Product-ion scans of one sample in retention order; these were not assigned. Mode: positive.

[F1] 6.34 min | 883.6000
Major (above 20% of base peak) | 434.3001, 433.2983, 254.9625, 229.0014, 214.9859, 213.0067, 147.1218
Moderate (5-20%) | 579.3740, 409.1699, 325.0826, 283.0902, 281.1107, 267.0902, 254.9990, 247.0164, 240.9835, 197.0121, 91.0579

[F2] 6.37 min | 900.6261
Major (above 20% of base peak) | 434.2997, 433.2979, 229.0013, 214.9855
Moderate (5-20%) | 579.3748, 409.1723, 325.0769, 281.1049, 267.0898, 255.0029, 254.9626, 247.0119, 240.9874, 230.0010, 213.0063, 197.0118, 147.1198, 91.0578

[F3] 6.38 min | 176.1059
Major (above 20% of base peak) | 176.1057, 135.0792, 134.0714, 82.0532
Moderate (5-20%) | 161.0846, 153.0916, 136.0879, 135.0320, 108.0695, 95.0608, 94.0530, 88.0220
Minor (below 5%) | 137.0836, 120.0568, 93.0460

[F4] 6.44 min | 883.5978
Major (above 20% of base peak) | 434.2998, 433.2983, 325.0770, 254.9629, 229.0014, 214.9858, 213.0064, 147.1200
Moderate (5-20%) | 579.3757, 409.1720, 281.1052, 267.0900, 256.9795, 254.9984, 247.0162, 230.0018, 197.0121, 91.0581

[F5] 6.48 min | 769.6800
Major (above 20% of base peak) | 769.6742, 247.0161, 233.0002, 229.0012, 214.9857, 213.0063
Moderate (5-20%) | 230.9829, 230.0054, 215.9880, 198.9913, 197.0119
Minor (below 5%) | 248.0157, 109.1023

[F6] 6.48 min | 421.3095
Major (above 20% of base peak) | 421.3095
Moderate (5-20%) | 366.2507, 365.2472, 309.1845
Minor (below 5%) | 365.2054, 310.1931, 95.0870, 81.0710

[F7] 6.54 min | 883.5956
Major (above 20% of base peak) | 434.2992, 433.2982, 254.9667, 229.0013, 214.9892, 213.0096, 147.1202
Moderate (5-20%) | 493.2742, 409.1724, 325.0829, 281.1103, 267.0894, 254.9995, 247.0117, 240.9875, 232.9966, 197.0145, 91.0589

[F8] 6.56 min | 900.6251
Major (above 20% of base peak) | 434.2997, 433.2983, 229.0013
Moderate (5-20%) | 579.3729, 409.1710, 325.0766, 283.0842, 281.1063, 267.0900, 254.9984, 254.9626, 247.0118, 240.9874, 214.9856, 213.0067, 197.0144, 147.1219, 91.0578

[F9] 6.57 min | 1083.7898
Major (above 20% of base peak) | 554.3923, 553.3893, 313.1804
Moderate (5-20%) | 555.3899, 314.1836

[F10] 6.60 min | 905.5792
Major (above 20% of base peak) | 905.5811
Minor (below 5%) | 776.5128, 663.5208, 598.1774, 435.7713, 435.3038, 434.3014, 433.3038, 386.7307, 372.7463, 359.0323, 344.8695, 268.3284, 229.0045, 213.0079, 156.8865, 107.1083, 81.0709

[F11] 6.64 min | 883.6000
Major (above 20% of base peak) | 434.2999, 433.2985, 254.9628, 247.0160, 229.0014, 147.1219
Moderate (5-20%) | 579.3846, 409.1789, 339.0990, 325.0765, 281.1099, 267.0942, 254.9995, 240.9875, 214.9861, 213.0106, 197.0146, 91.0580

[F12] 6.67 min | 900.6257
Major (above 20% of base peak) | 434.3010, 433.2985, 229.0012
Moderate (5-20%) | 579.3734, 509.3062, 409.1725, 325.0774, 283.0883, 281.1061, 267.0941, 255.0035, 254.9666, 247.0161, 230.0053, 214.9894, 213.0095, 197.0151, 147.1198

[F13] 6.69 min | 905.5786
Major (above 20% of base peak) | 905.5806
Minor (below 5%) | 797.8318, 619.2007, 401.9254, 195.1849, 190.9283, 91.0585, 87.8678, 82.8780

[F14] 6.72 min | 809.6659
Major (above 20% of base peak) | 809.6676
Minor (below 5%) | 769.6826, 564.1404, 486.5534, 229.0032, 214.9894, 102.1155, 77.9092

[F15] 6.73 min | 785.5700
Major (above 20% of base peak) | 785.5734
Moderate (5-20%) | 229.0050
Minor (below 5%) | 537.2863, 486.2272, 468.9724, 362.8668, 250.9517, 247.0135, 244.9775, 231.0002, 230.0051, 214.9881, 214.1454, 213.0083, 124.0887, 95.0875

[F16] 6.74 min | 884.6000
Major (above 20% of base peak) | 435.3061, 434.3004, 433.2977, 325.0829, 281.1102, 254.9657, 247.0155, 232.9989, 229.0051, 214.9890, 213.0093, 147.1217, 91.0589
Moderate (5-20%) | 580.3845, 339.0968, 240.9869, 230.0046, 197.0142

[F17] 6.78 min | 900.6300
Major (above 20% of base peak) | 434.2986, 433.2981, 229.0012, 147.1199
Moderate (5-20%) | 579.3836, 577.4052, 509.3061, 409.1805, 325.0826, 283.0890, 281.1104, 267.0932, 254.9665, 240.9877, 230.0055, 214.9890, 213.0097, 91.0588

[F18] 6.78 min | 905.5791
Major (above 20% of base peak) | 905.5803
Minor (below 5%) | 873.6354, 661.6117, 598.9891, 567.1631, 505.7531, 448.0801

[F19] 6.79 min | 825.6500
Major (above 20% of base peak) | 825.6569
Moderate (5-20%) | 200.2392
Minor (below 5%) | 566.9400, 191.1497, 143.8917, 115.0678, 95.0873

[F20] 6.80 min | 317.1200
Major (above 20% of base peak) | 317.1203
Moderate (5-20%) | 253.8664, 82.9463, 80.9484
Minor (below 5%) | 271.8767, 254.8651, 190.9039, 153.9382, 135.9279, 124.9746, 107.9682, 95.0867, 90.9781

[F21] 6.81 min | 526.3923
Major (above 20% of base peak) | 190.9045, 133.0876, 130.1606, 89.0602, 85.1025
Moderate (5-20%) | 481.3784, 430.6890, 327.2058, 287.2607, 243.2347, 177.1149
Minor (below 5%) | 356.8300, 255.0640, 117.0920, 95.0871, 95.0530, 80.9492

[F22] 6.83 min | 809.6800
Major (above 20% of base peak) | 769.6977, 301.0770, 229.0041, 200.2392, 199.9228, 130.1605, 90.9777

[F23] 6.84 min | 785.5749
Major (above 20% of base peak) | 785.5754
Moderate (5-20%) | 229.0015
Minor (below 5%) | 247.0144, 224.0479, 214.9887

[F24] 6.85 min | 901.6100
Major (above 20% of base peak) | 435.3003, 434.3000, 433.2979, 229.0012
Moderate (5-20%) | 579.3838, 510.3032, 509.3064, 409.1745, 325.0837, 297.1021, 281.1104, 254.9655, 247.0157, 230.0040, 214.9889, 197.0140, 147.1216, 91.0587

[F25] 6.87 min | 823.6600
Major (above 20% of base peak) | 714.0765, 599.4582, 572.4182, 463.2765, 285.7352, 229.9040, 200.2395, 159.1422, 75.1063

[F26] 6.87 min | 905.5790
Major (above 20% of base peak) | 905.5808
Minor (below 5%) | 479.2351, 229.0050, 209.7814, 200.2392, 90.0251

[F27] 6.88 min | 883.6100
Major (above 20% of base peak) | 434.3018, 433.2985, 281.1102, 254.9669, 229.0013, 214.9889
Moderate (5-20%) | 579.3886, 409.1768, 339.0974, 325.0827, 299.0833, 283.0894, 267.0945, 247.0137, 240.9875, 213.0098, 147.1219, 91.0588

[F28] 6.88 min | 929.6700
Major (above 20% of base peak) | 929.6701
Moderate (5-20%) | 298.9303
Minor (below 5%) | 232.9198, 200.2395

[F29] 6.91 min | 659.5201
Major (above 20% of base peak) | 659.5238, 337.2089, 336.2068
Moderate (5-20%) | 336.1705, 321.2453, 224.0853, 200.2397

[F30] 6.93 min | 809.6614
Major (above 20% of base peak) | 809.6666
Minor (below 5%) | 727.7523, 725.7685, 538.1171, 418.9001, 403.2052, 272.8197, 183.7879

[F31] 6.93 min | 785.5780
Major (above 20% of base peak) | 785.5754
Moderate (5-20%) | 229.0021
Minor (below 5%) | 723.5164, 675.0748, 457.5420, 370.7289, 354.3542, 247.0167, 230.0038, 213.0085, 104.1218

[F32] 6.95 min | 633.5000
Major (above 20% of base peak) | 633.5058, 200.2372
Moderate (5-20%) | 377.2732, 321.2398, 226.9514, 158.9645, 90.9771
Minor (below 5%) | 201.2430

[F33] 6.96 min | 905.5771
Major (above 20% of base peak) | 905.5814
Minor (below 5%) | 735.5726, 454.1565, 312.8290, 200.2388, 172.7962, 143.9296, 106.0508

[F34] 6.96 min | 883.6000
Major (above 20% of base peak) | 434.2992, 433.2977, 229.0015, 147.1198
Moderate (5-20%) | 579.3824, 509.3023, 409.1758, 325.0818, 307.2176, 267.0920, 254.9671, 247.0155, 240.9871, 232.9992, 214.9897, 213.0099, 197.0151, 91.0588

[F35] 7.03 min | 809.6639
Major (above 20% of base peak) | 809.6669
Minor (below 5%) | 264.9803, 229.0039, 226.9537, 172.0826, 169.8658, 138.0841, 119.8562

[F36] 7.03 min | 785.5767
Major (above 20% of base peak) | 785.5746, 229.0015, 200.2373
Minor (below 5%) | 449.2992, 247.0149, 213.0085, 197.0142, 161.8817, 132.0176, 124.0883, 90.9779

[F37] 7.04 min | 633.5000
Major (above 20% of base peak) | 633.5053, 226.9516, 200.2371
Moderate (5-20%) | 321.2449, 201.2436, 158.9664, 90.9781

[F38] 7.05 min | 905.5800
Major (above 20% of base peak) | 905.5806
Minor (below 5%) | 779.9998, 761.7742, 200.2391

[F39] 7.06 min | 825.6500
Major (above 20% of base peak) | 825.6572
Minor (below 5%) | 758.9639, 325.7639, 270.3146, 158.9652

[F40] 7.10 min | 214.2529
Major (above 20% of base peak) | 214.2562, 116.1436, 99.0808
Moderate (5-20%) | 130.1245, 128.1451
Minor (below 5%) | 170.1927, 157.0279, 117.1481

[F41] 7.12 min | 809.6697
Major (above 20% of base peak) | 809.6658
Minor (below 5%) | 681.6333, 301.2162, 249.9965, 229.0045, 226.9541, 162.9489, 158.9650, 150.0479, 90.9777

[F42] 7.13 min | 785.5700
Major (above 20% of base peak) | 785.5740
Moderate (5-20%) | 229.0045
Minor (below 5%) | 619.4275, 445.2588, 278.9925, 247.0147, 200.2391, 192.9787, 182.1868, 124.0883, 93.9163, 86.8739, 78.0761

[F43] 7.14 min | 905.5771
Major (above 20% of base peak) | 905.5798
Minor (below 5%) | 444.9765, 200.2401, 188.2189, 101.9215, 90.9781

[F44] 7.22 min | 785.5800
Major (above 20% of base peak) | 785.5751
Moderate (5-20%) | 247.0159, 229.0051
Minor (below 5%) | 515.5722, 336.0701, 230.0043, 214.9886, 213.0101, 200.2401, 197.0134, 109.9470, 90.9779

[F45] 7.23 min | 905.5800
Major (above 20% of base peak) | 905.5808
Minor (below 5%) | 838.2687, 465.2297, 430.9142, 226.9539, 200.2399, 158.9648, 113.9429, 90.9783, 84.0719

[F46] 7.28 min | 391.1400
Major (above 20% of base peak) | 346.1352, 345.1320, 149.0233
Moderate (5-20%) | 391.1366, 363.1425, 332.1259, 331.1157, 255.0582, 200.2378
Minor (below 5%) | 364.1512, 347.1155, 345.0924, 150.0285

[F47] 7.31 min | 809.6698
Major (above 20% of base peak) | 809.6657
Minor (below 5%) | 800.3986, 565.7949, 498.5608, 486.4920, 301.2133, 226.9546, 158.9653, 90.9777

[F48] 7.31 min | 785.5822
Major (above 20% of base peak) | 785.5745, 229.0013
Moderate (5-20%) | 247.0135
Minor (below 5%) | 590.9684, 230.0033, 213.0085, 200.2401, 162.9103, 159.8439, 90.9776

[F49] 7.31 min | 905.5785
Major (above 20% of base peak) | 905.5803
Minor (below 5%) | 701.9686, 471.9543, 417.8693, 329.2475, 279.2761, 226.9552, 200.2395, 169.0479, 158.9655, 140.0571, 126.9379, 90.9777, 80.0850

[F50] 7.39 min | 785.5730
Major (above 20% of base peak) | 785.5745
Moderate (5-20%) | 229.0054
Minor (below 5%) | 545.0982, 329.2465, 250.8196, 247.0158, 244.1177, 230.0047, 220.0187, 213.0097, 124.0885, 90.9776

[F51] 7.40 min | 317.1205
Major (above 20% of base peak) | 317.1204
Moderate (5-20%) | 90.9771, 82.9456, 80.9484
Minor (below 5%) | 253.8652, 182.8957, 181.9520, 148.9364

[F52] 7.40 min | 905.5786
Major (above 20% of base peak) | 905.5808
Minor (below 5%) | 338.3369, 329.2458, 303.0442, 246.1360, 226.9547, 200.2402, 158.9655, 151.8869, 108.9886, 102.1240, 90.9776

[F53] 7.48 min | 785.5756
Major (above 20% of base peak) | 785.5745
Moderate (5-20%) | 247.0153, 229.0050
Minor (below 5%) | 447.3464, 241.9201, 226.9550, 213.0082, 124.0881, 90.9777

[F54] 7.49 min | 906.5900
Major (above 20% of base peak) | 906.5831
Minor (below 5%) | 229.0035, 226.9540, 202.7982, 158.9652, 90.9773

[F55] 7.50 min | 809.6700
Major (above 20% of base peak) | 809.6653
Minor (below 5%) | 226.9533, 158.9655, 146.1202, 90.9777

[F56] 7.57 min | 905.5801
Major (above 20% of base peak) | 905.5814
Minor (below 5%) | 769.6075, 572.4067, 567.4030, 469.2912, 383.4225, 329.2468, 226.9549, 200.2402, 158.9658, 90.9778, 76.8720

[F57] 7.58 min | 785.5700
Major (above 20% of base peak) | 785.5740
Moderate (5-20%) | 229.0011
Minor (below 5%) | 532.8738, 450.3028, 267.2690, 247.0149, 230.0052, 216.1175, 213.0089

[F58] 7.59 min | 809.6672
Major (above 20% of base peak) | 809.6659
Minor (below 5%) | 795.5605, 769.6822, 463.8051, 400.1371, 226.9536, 212.8578, 196.0264, 158.9652, 158.0815, 140.8877, 90.9780, 75.0977

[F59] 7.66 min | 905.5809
Major (above 20% of base peak) | 905.5801
Moderate (5-20%) | 226.9516, 158.9664, 90.9781
Minor (below 5%) | 889.0603, 430.9203, 401.8011, 362.9339, 329.2462, 294.9425, 264.1120, 200.2395, 104.0717

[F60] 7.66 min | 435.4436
Major (above 20% of base peak) | 200.2372
Moderate (5-20%) | 270.3151, 201.2405

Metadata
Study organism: Homo sapiens
Mass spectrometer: Q Exactive
Preparation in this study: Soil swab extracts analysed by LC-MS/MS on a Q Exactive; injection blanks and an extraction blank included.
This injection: health: post rupture; setting: pine forest; material: soil beneath corpse left hip; time: 12 days since placement; treatment: corpse decomposition
Project: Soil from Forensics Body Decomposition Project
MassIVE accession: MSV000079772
